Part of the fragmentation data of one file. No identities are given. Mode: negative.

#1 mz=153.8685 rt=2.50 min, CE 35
mz,intensity
80.9646,30
96.9598,100
109.0288,36
109.0401,19
110.0244,62
110.0721,53
111.0434,77
112.0395,27
125.0005,54
137.0351,17

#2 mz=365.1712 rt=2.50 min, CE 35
mz,intensity
245.0947,100

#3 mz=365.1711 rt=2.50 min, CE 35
mz,intensity
245.1257,100
245.9742,11

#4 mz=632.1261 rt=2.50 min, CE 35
mz,intensity
388.0548,4
534.1567,100
534.7066,5
535.1598,17

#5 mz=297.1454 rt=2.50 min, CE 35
mz,intensity
101.0310,4
169.0252,6
224.9449,6
251.0575,9
251.1350,100
252.1381,7
253.0125,21
253.0727,6
282.0426,7

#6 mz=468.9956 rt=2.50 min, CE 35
mz,intensity
171.9461,15
222.9917,10
245.9466,23
325.9031,10
357.0582,8
378.9992,100
380.0025,14
388.8935,6
423.9963,39
425.0037,24

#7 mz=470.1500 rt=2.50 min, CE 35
mz,intensity
166.0305,100
279.0957,15
280.0992,9
282.0827,17
301.0805,11
303.0561,8
303.1087,44
351.0869,11
373.0707,79
389.8689,5

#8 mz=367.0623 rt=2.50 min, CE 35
mz,intensity
168.0462,6
170.0620,5
196.0436,100
197.0474,7
214.0560,34
277.0762,5
287.8587,5
349.0496,95
350.0529,9

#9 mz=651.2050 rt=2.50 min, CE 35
mz,intensity
245.0924,18
285.0609,7
365.1346,100
366.1379,13

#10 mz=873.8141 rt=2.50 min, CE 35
mz,intensity
462.0991,9
582.0491,36
582.2399,7
583.0504,7
753.1949,10
775.1738,100
775.8438,27
776.1770,38
829.2380,6
855.3279,5

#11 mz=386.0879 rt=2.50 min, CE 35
mz,intensity
212.0197,5
267.0748,100
288.1197,9
297.0855,7
298.9756,11
342.9658,14
368.0737,14

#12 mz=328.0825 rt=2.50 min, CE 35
mz,intensity
96.9598,100
113.0240,19
196.0609,17
230.1142,18
246.9227,27
247.8378,78
248.8463,31
270.8281,21
282.9798,20
310.1041,38
